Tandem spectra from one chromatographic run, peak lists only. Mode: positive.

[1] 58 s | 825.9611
{"productMz": [825.9712, 790.0021, 774.0750, 263.9197, 823.0500, 239.0475, 287.0612, 337.8930, 694.8113, 450.9316, 695.9489, 387.9592, 563.0949, 318.8418, 747.8956, 816.7487, 540.8366, 421.1107, 465.9649, 517.9407, 755.8978, 247.9376], "rel": [100, 35, 31, 30, 29, 28, 28, 26, 26, 25, 25, 23, 23, 22, 21, 20, 19, 19, 19, 18, 18, 17]}

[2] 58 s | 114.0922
{"productMz": [114.0910, 97.0762], "rel": [100, 32]}

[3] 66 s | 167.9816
{"productMz": [161.1081, 151.0973, 139.9810, 128.9516, 130.9651, 110.0082, 126.0882, 148.9764], "rel": [100, 94, 90, 81, 77, 68, 58, 29]}

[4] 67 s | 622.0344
{"productMz": [622.0308, 476.0104, 250.9171, 430.9954, 498.9801, 399.9340, 436.9007, 546.7379, 573.2162, 130.0635, 540.0062, 311.9434, 245.9321, 324.8439, 563.0902, 185.9737, 586.7696, 558.0164, 167.9364, 359.8491, 583.1395, 287.9477], "rel": [100, 64, 49, 48, 39, 38, 38, 38, 38, 37, 36, 35, 33, 33, 30, 28, 27, 25, 23, 22, 21, 20]}

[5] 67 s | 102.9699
{"productMz": [103.0399, 102.1251], "rel": [100, 38]}

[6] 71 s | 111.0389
{"productMz": [98.5126, 99.5162, 88.0245, 99.5290, 108.5349, 107.5224, 108.0177], "rel": [100, 76, 73, 53, 53, 50, 11]}

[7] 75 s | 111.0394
{"productMz": [87.0023, 93.0391, 88.0214, 99.0092], "rel": [100, 94, 90, 79]}

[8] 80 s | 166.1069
{"productMz": [148.9740, 107.0879, 131.0766, 124.0850, 144.9614, 84.9562, 149.0832, 139.9809, 150.0557, 155.9372, 87.0449], "rel": [100, 54, 53, 51, 47, 45, 37, 34, 33, 31, 22]}

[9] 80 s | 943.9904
{"productMz": [943.9905, 442.7874, 740.3253, 286.9365, 439.0306, 337.9948, 512.9265, 250.0581, 770.7377, 794.0749, 385.9843, 559.1392, 844.5526, 321.1425, 546.7935, 703.1573, 879.7720, 698.8098, 685.1196, 417.1141, 637.8837, 656.8711], "rel": [100, 11, 10, 9, 9, 8, 8, 8, 7, 7, 7, 7, 6, 6, 6, 6, 6, 6, 6, 5, 5, 5]}

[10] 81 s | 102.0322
{"productMz": [97.0272, 83.0485], "rel": [100, 97]}

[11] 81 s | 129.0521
{"productMz": [129.0520, 111.0470, 101.0611], "rel": [100, 50, 50]}

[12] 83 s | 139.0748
{"productMz": [120.9783, 102.9694, 139.0723, 121.0382, 116.9687, 134.9745, 131.1518], "rel": [100, 56, 51, 49, 46, 40, 18]}

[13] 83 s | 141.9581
{"productMz": [102.0338, 98.0679, 111.0385, 92.0809, 136.0274, 131.9750], "rel": [100, 51, 47, 40, 36, 29]}

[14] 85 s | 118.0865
{"productMz": [118.0860, 116.9681, 117.7548, 117.0504], "rel": [100, 72, 18, 16]}

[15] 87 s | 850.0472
{"productMz": [808.0073, 441.9931, 850.0437, 808.9874, 199.0936, 236.9621, 460.9962, 299.9305, 627.2742, 449.0171, 476.7764, 808.7464, 245.9446, 694.0203, 760.4410, 342.9247, 730.8685, 802.1905, 809.9877, 636.8701, 368.6893, 675.8839], "rel": [100, 21, 19, 15, 15, 14, 14, 14, 14, 13, 13, 12, 12, 12, 12, 11, 11, 11, 10, 10, 10, 9]}

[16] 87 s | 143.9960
{"productMz": [111.0177, 120.0199, 99.0052, 120.9822, 99.0428, 125.9856, 116.9609], "rel": [100, 100, 94, 72, 70, 56, 52]}

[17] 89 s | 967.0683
{"productMz": [922.0041, 923.0105, 790.0070, 741.8678, 234.9680, 256.9582, 752.9657, 385.9414, 714.0958, 691.1063, 693.2559, 675.9717, 906.9193, 358.9409, 451.4932, 370.9985, 546.9518, 566.9603, 922.1350, 764.6901, 329.9806, 921.8332], "rel": [100, 62, 41, 27, 25, 25, 25, 23, 22, 22, 22, 21, 21, 21, 21, 19, 19, 19, 19, 19, 18, 18]}

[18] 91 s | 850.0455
{"productMz": [807.9933, 850.0557, 809.0060, 675.9669, 393.8191, 543.9476, 787.9971, 564.8508, 570.0267, 752.9161, 247.9407, 523.9388, 364.8971, 815.3172, 682.0269, 583.9770, 245.9382, 471.9486, 669.8400, 246.9212, 786.0563, 254.9734], "rel": [100, 67, 32, 26, 23, 22, 19, 19, 19, 19, 18, 18, 17, 17, 17, 16, 16, 16, 16, 15, 15, 15]}

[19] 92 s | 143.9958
{"productMz": [116.9643, 143.9936], "rel": [100, 43]}

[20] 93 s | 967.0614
{"productMz": [922.0081, 156.0787, 789.9739, 602.6996, 678.9828, 432.9371, 872.9453, 940.1691, 677.9614, 483.9478, 616.9951, 318.9269, 649.9702, 339.9272, 565.9523, 660.0081, 795.9188, 858.8941, 922.2010, 838.1519, 495.9028, 501.8126], "rel": [100, 27, 26, 22, 22, 21, 21, 21, 21, 20, 18, 17, 17, 17, 17, 17, 16, 15, 15, 14, 13, 12]}

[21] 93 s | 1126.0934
{"productMz": [205.0968, 188.0738, 379.0403, 206.1278, 189.0744, 318.1392, 789.9659, 923.0626, 742.5228, 948.5079, 205.1244, 922.0176, 943.9776, 1043.0812, 891.5389, 677.9783, 923.0017, 991.8867, 530.9057, 685.9523, 321.9196, 657.0085], "rel": [100, 80, 25, 18, 17, 17, 17, 17, 16, 15, 15, 15, 15, 13, 12, 12, 12, 12, 11, 10, 10, 10]}

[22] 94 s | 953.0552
{"productMz": [922.0120, 677.9632, 132.1189, 924.0377, 870.1815, 583.6918, 297.9302, 923.0096, 825.9556, 382.0382, 706.7045, 803.8975, 923.0210, 852.9449, 713.9313, 823.0787, 911.3970, 526.9330, 789.9993, 857.2990, 950.3951, 633.1231], "rel": [100, 43, 37, 35, 32, 31, 30, 30, 28, 26, 26, 26, 25, 23, 22, 22, 22, 21, 21, 19, 18, 17]}

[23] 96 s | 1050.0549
{"productMz": [129.0503, 132.1120, 929.8664, 846.4780, 814.7560, 628.7639, 922.0085, 696.0016, 132.1303, 922.7089, 460.6933, 714.9144, 856.0540, 1005.9741, 852.0338, 130.0545, 770.0595, 114.0990, 919.0170, 1007.7908, 614.7558, 789.9800], "rel": [100, 31, 21, 20, 19, 18, 17, 17, 16, 15, 15, 14, 14, 14, 13, 12, 12, 11, 11, 11, 10, 10]}

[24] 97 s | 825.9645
{"productMz": [825.9730, 579.9326, 245.8932, 447.8049, 392.9323, 555.1698, 339.8981, 356.9101, 293.0232, 256.9232, 793.4929, 266.8864, 442.9467, 246.9216, 453.9543, 469.9128, 582.1704, 250.8857, 718.4001, 263.8972, 693.9682, 248.8871], "rel": [100, 48, 47, 43, 39, 36, 35, 35, 32, 31, 31, 28, 28, 26, 26, 26, 26, 25, 25, 24, 24, 24]}

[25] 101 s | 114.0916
{"productMz": [114.0908, 96.9607], "rel": [100, 14]}

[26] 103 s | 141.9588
{"productMz": [111.0365, 82.0235, 124.0163, 97.0605, 95.0886, 131.0402, 95.0460, 102.9686], "rel": [100, 94, 88, 76, 75, 66, 37, 26]}

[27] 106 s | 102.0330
{"productMz": [99.5302, 79.0158, 89.7890, 83.9769], "rel": [100, 95, 12, 8]}

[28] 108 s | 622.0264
{"productMz": [622.0262, 289.9381, 363.1375, 455.9777, 329.9554, 323.0622, 331.9589, 374.9684, 558.0098, 250.9203, 352.9289, 285.9441, 336.9797, 470.8612, 477.9840, 206.9708, 274.9354, 498.7316, 393.9772, 539.9976, 581.0964, 476.1170], "rel": [100, 45, 27, 26, 25, 23, 23, 22, 22, 21, 20, 19, 18, 18, 18, 16, 16, 16, 15, 15, 14, 13]}

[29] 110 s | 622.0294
{"productMz": [622.0211, 292.9416, 337.2024, 163.1052, 298.9640, 185.9792, 393.9655, 230.9176, 272.9875, 598.2914, 291.9761, 414.9693, 250.9865, 519.0772, 523.9848, 270.0165, 342.8660, 412.8258, 455.9990, 441.0201, 248.9059, 467.8724], "rel": [100, 47, 47, 42, 40, 34, 34, 33, 32, 31, 31, 29, 28, 27, 27, 26, 25, 25, 21, 20, 19, 18]}

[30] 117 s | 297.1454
{"productMz": [297.1443, 125.0592, 246.9247, 181.0859, 111.0827, 279.1241, 262.1114, 295.1268, 143.9533, 283.1777, 248.9939, 217.0198, 251.1788, 279.0614], "rel": [100, 18, 18, 16, 16, 15, 15, 14, 13, 13, 12, 12, 10, 9]}

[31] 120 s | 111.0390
{"productMz": [87.0023, 95.0015], "rel": [100, 70]}

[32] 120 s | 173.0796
{"productMz": [173.0788, 93.0679, 132.0036, 155.0722, 113.9632, 137.0565], "rel": [100, 35, 35, 31, 24, 24]}

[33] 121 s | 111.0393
{"productMz": [88.0233, 99.0092, 96.0078, 99.0646, 111.0429], "rel": [100, 54, 45, 40, 35]}

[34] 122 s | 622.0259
{"productMz": [622.0246, 584.1483, 600.0676, 316.9633, 575.9421, 365.1291, 434.9625, 457.9538, 368.8422, 420.0671, 599.1378, 363.0656, 477.9971, 529.0435, 332.9412, 446.7370, 551.3449, 246.9214, 263.0840, 529.7296, 181.0457, 530.7183], "rel": [100, 33, 32, 31, 29, 28, 26, 26, 24, 24, 24, 22, 22, 21, 20, 20, 19, 18, 17, 13, 12, 12]}

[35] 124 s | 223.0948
{"productMz": [223.0968, 97.0273, 107.0880, 159.9923, 195.1166, 191.0175, 182.9901, 177.1112, 159.9672, 139.0160], "rel": [100, 38, 32, 28, 28, 26, 22, 21, 20, 4]}

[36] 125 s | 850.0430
{"productMz": [808.0060, 850.0462, 676.0132, 673.1013, 435.0888, 690.9393, 325.9988, 810.0291, 583.9753, 319.9311, 729.1660, 761.7410, 90.9456, 245.9322, 248.9090, 227.9276, 460.9887, 357.9511, 482.0084, 488.9553, 227.9606, 635.9725], "rel": [100, 90, 63, 54, 45, 43, 42, 42, 41, 39, 38, 38, 37, 37, 37, 36, 36, 34, 34, 34, 33, 33]}

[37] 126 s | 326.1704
{"productMz": [326.1747, 139.0488, 201.0084, 115.0737, 267.2837, 308.0828, 254.1521, 115.0523, 152.0965, 112.0948, 156.0738, 159.1185, 303.2864, 121.1004, 115.0886, 221.1183, 168.0962, 110.0729, 324.2388, 186.9809, 266.1562, 265.1258], "rel": [100, 54, 39, 36, 32, 31, 30, 29, 29, 28, 28, 27, 27, 26, 24, 24, 22, 21, 20, 18, 18, 15]}

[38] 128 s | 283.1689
{"productMz": [248.1287, 251.2606, 247.1183, 178.0888, 219.0569, 273.0992, 182.0528, 254.9832, 265.1485, 184.1025, 251.0936, 241.1330, 247.1402], "rel": [100, 98, 97, 87, 85, 85, 82, 75, 75, 66, 64, 56, 56]}

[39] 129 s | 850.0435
{"productMz": [808.0024, 850.0324, 808.9837, 625.9756, 622.0377, 247.9409, 421.9762, 347.0085, 431.9454, 419.9979, 411.9256, 441.2289, 317.9445, 543.9626, 676.6390, 830.7964, 314.9492, 471.1979, 608.1198, 691.0649, 627.5433, 655.9854], "rel": [100, 44, 40, 35, 34, 31, 29, 28, 27, 25, 25, 25, 23, 23, 22, 22, 21, 20, 19, 19, 19, 19]}

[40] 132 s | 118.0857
{"productMz": [118.0853], "rel": [100]}

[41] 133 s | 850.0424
{"productMz": [807.9995, 320.9292, 592.9985, 683.4927, 543.9669, 469.1234, 137.0565, 471.9622, 411.9477, 439.9855, 507.0594, 261.0118, 431.0247, 778.2794, 318.9486, 437.1463, 246.9153, 495.5361, 292.9077, 796.3350, 809.0185, 222.0832], "rel": [100, 21, 20, 19, 18, 18, 17, 16, 16, 15, 15, 14, 14, 14, 13, 13, 13, 13, 13, 13, 13, 12]}

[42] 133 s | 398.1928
{"productMz": [281.1874, 345.1411, 314.1138, 191.0725, 214.9280, 353.1981, 398.1927, 258.0877, 308.2134, 331.2206, 337.1661, 309.2670, 285.1784, 170.9928, 354.1926, 290.1820, 165.0891, 167.0669, 372.9811, 238.1113, 298.1569, 168.0318], "rel": [100, 63, 61, 58, 58, 57, 54, 52, 51, 46, 45, 44, 43, 42, 41, 40, 38, 38, 38, 37, 37, 36]}

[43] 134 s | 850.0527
{"productMz": [807.9954, 850.0428, 808.9993, 423.0959, 619.0171, 848.2202, 386.0120, 247.0028, 606.9684, 678.0050, 502.1606, 248.9154, 284.1721, 309.9630, 474.9381, 583.9612, 501.1499, 391.9322, 460.1176, 534.1864, 563.1520, 746.7495], "rel": [100, 65, 47, 43, 43, 42, 40, 39, 39, 36, 34, 34, 33, 33, 32, 32, 32, 31, 31, 31, 30, 30]}

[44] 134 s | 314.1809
{"productMz": [297.1533, 147.0730, 254.1142, 161.0275, 159.0458, 312.1508, 216.1333, 223.1985, 300.9679, 149.0615, 150.0242, 207.1196, 231.0265, 175.0931, 103.0373, 234.2374, 154.9781, 290.0262, 314.1772, 156.1012, 149.1343, 288.1031], "rel": [100, 40, 34, 32, 27, 25, 25, 25, 25, 24, 24, 24, 23, 23, 20, 19, 18, 18, 18, 18, 16, 16]}

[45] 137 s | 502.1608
{"productMz": [182.0877, 455.1164, 269.0928, 181.0831, 397.1284, 159.0457, 281.1439, 459.9724, 137.0611, 179.0690, 188.0862, 108.9350, 266.0329, 317.0848, 117.0891, 441.1703, 301.0885, 191.0339, 500.3177, 418.8660, 209.0351, 254.9577], "rel": [100, 86, 84, 82, 82, 79, 79, 79, 77, 75, 75, 69, 69, 69, 68, 68, 66, 65, 63, 61, 56, 55]}

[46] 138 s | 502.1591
{"productMz": [502.1601, 137.0610, 482.1785, 247.1245, 283.1373, 244.0527, 287.9713, 366.1402, 251.2385, 225.0733, 308.1246, 301.0885, 302.1656, 472.0914, 254.1553, 266.0977, 276.1431, 318.0898, 440.1270, 175.0325, 313.1665, 463.1970], "rel": [100, 34, 32, 27, 25, 25, 25, 24, 23, 23, 23, 22, 20, 20, 20, 19, 19, 19, 19, 18, 18, 18]}

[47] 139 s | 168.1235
{"productMz": [151.0981, 123.0795, 84.9727, 141.0154, 139.9833, 145.1051, 105.9574, 130.9606, 151.0755, 148.9789, 151.0167, 125.0791, 81.0748], "rel": [100, 90, 54, 49, 48, 45, 41, 37, 36, 34, 30, 17, 11]}

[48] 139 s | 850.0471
{"productMz": [808.0037, 501.1583, 850.0421, 848.3526, 276.1628, 426.1556, 372.2017, 583.9751, 243.9440, 406.9937, 771.7647, 758.6275, 299.9374, 268.9199, 403.1607, 635.0853, 622.1514, 813.9672, 423.0097, 636.1077, 820.3261, 584.9651], "rel": [100, 56, 49, 48, 43, 42, 37, 37, 35, 34, 34, 33, 32, 32, 32, 32, 31, 30, 29, 29, 29, 28]}

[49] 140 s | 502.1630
{"productMz": [502.1619, 489.4608, 198.9926, 156.0862, 350.0962, 277.1383, 185.0828, 242.1465, 264.1232, 273.1056, 380.1869, 465.7975, 225.0912, 483.1786, 275.0243, 416.8097, 444.0518, 459.1115, 173.1126, 209.0781, 320.9752, 500.0953], "rel": [100, 83, 65, 64, 64, 63, 62, 53, 51, 46, 43, 43, 42, 41, 40, 40, 40, 40, 39, 39, 38, 38]}

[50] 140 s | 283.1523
{"productMz": [283.1490, 182.0635, 248.2476, 109.0657, 239.1490, 264.0974, 275.3178, 265.2164, 267.1429, 95.0808], "rel": [100, 55, 42, 42, 37, 30, 28, 18, 18, 8]}

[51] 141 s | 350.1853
{"productMz": [186.0789, 110.9862, 132.1097, 270.1144, 310.9926, 238.0834, 331.1842, 155.0572, 222.0801, 228.1707, 175.0851, 295.1880, 304.9990, 315.2667, 313.7155, 304.2010, 154.0587, 209.1184, 308.9836, 348.2130, 244.9822, 291.1003], "rel": [100, 67, 67, 59, 59, 54, 53, 52, 51, 51, 48, 44, 43, 43, 38, 37, 36, 36, 36, 35, 34, 34]}

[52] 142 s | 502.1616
{"productMz": [502.1617, 499.2911, 147.1164, 383.7654, 274.1317, 319.1224, 265.0384, 185.0802, 247.0183, 208.0618, 464.3829, 172.0289, 206.0480, 171.0941, 381.1663, 257.1367, 275.0785, 247.2777, 333.0899, 434.9542, 388.0807, 301.0954], "rel": [100, 28, 24, 24, 24, 23, 22, 22, 22, 21, 21, 20, 20, 20, 20, 19, 19, 19, 18, 18, 17, 16]}

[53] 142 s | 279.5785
{"productMz": [268.0685, 161.1183, 223.0558, 222.0771, 201.0141, 140.9848, 263.1093, 216.1332, 222.1601, 127.0567, 153.0881, 268.9983, 149.0201, 259.0497, 218.1163, 239.0261, 243.1158, 209.0121, 236.1702, 164.0485, 223.1004, 130.1565], "rel": [100, 66, 62, 60, 56, 55, 55, 53, 51, 50, 49, 49, 42, 39, 38, 37, 37, 32, 31, 30, 29, 24]}

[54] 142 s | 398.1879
{"productMz": [167.0710, 363.1446, 357.2068, 354.0951, 364.1421, 140.0657, 246.1380, 299.0258, 184.0890, 346.1350, 253.1010, 307.1658, 381.1722, 382.6718, 274.1777, 236.0389, 266.0978, 318.1217, 319.1614, 345.1237, 259.0817, 259.1906], "rel": [100, 47, 39, 34, 30, 28, 28, 28, 27, 27, 26, 23, 23, 21, 21, 20, 20, 20, 19, 19, 18, 18]}

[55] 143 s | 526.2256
{"productMz": [211.0739, 311.1253, 347.1471, 349.1783, 212.0799, 267.1008, 293.1160, 195.1061, 185.0802, 299.0706, 275.1147, 294.9389, 183.0762, 225.0913, 199.0768, 225.1301, 213.0813, 279.0579, 404.2914, 257.0922, 132.0024, 297.9337], "rel": [100, 76, 72, 43, 42, 39, 38, 32, 27, 26, 25, 25, 25, 24, 23, 23, 22, 22, 22, 22, 21, 21]}

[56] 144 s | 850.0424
{"productMz": [807.9910, 850.0322, 808.9982, 531.2177, 573.2117, 134.9698, 313.1807, 319.9433, 346.9604, 411.9579, 809.0383, 246.9121, 806.1201, 557.0779, 431.9536, 783.2784, 379.0174, 385.1648, 346.1721, 245.9385, 662.4523, 805.1665], "rel": [100, 33, 29, 26, 22, 21, 21, 21, 21, 19, 19, 17, 17, 16, 16, 15, 15, 15, 15, 14, 14, 14]}

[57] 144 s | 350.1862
{"productMz": [251.1125, 163.0240, 291.1207, 147.1164, 306.9986, 348.2576, 332.1872, 93.0391, 267.1333, 327.0586, 136.0714, 177.0556, 293.1390, 331.1735, 328.1056, 107.0674, 219.0628, 297.1759, 315.1186, 333.2968, 290.3005, 252.1216], "rel": [100, 71, 71, 65, 65, 65, 63, 60, 57, 53, 49, 49, 49, 48, 43, 41, 39, 37, 35, 31, 16, 7]}

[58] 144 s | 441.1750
{"productMz": [441.1735, 101.0972, 140.0704, 387.2432, 431.2061, 305.1414, 245.0788, 380.1639, 90.9797, 151.0436, 215.1403, 439.2060, 298.9950, 351.2356, 204.0157, 402.3072, 423.2104, 426.2174, 401.0840, 421.2537, 285.1279, 287.1051], "rel": [100, 55, 54, 54, 51, 49, 45, 43, 41, 41, 41, 41, 34, 34, 33, 32, 31, 29, 26, 25, 23, 21]}

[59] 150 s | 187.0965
{"productMz": [95.0848, 123.0788, 169.0822, 153.0981, 133.1034, 93.0660, 151.0718, 136.0437, 171.1046, 170.1620, 124.0873, 105.9391, 147.1165, 161.9775, 163.9646], "rel": [100, 100, 76, 65, 61, 60, 56, 49, 46, 42, 41, 36, 31, 20, 17]}

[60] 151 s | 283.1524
{"productMz": [283.1558, 247.1466, 123.1016, 247.1216, 267.1465, 191.1055, 207.1397, 265.1908, 267.1042, 185.0939, 249.1100, 264.1526, 233.1131, 186.9212, 250.1465, 208.1079, 280.1850, 151.0877], "rel": [100, 25, 24, 23, 22, 20, 20, 17, 17, 17, 15, 15, 14, 14, 13, 13, 11, 11]}

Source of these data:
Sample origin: Homo sapiens
MS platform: maXis
Run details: time: week 6.5; treatment: common beauty products applied; method: C18 positive ESI, maXis Q-TOF; material: skin swab, Arm; clinical group: healthy
Title: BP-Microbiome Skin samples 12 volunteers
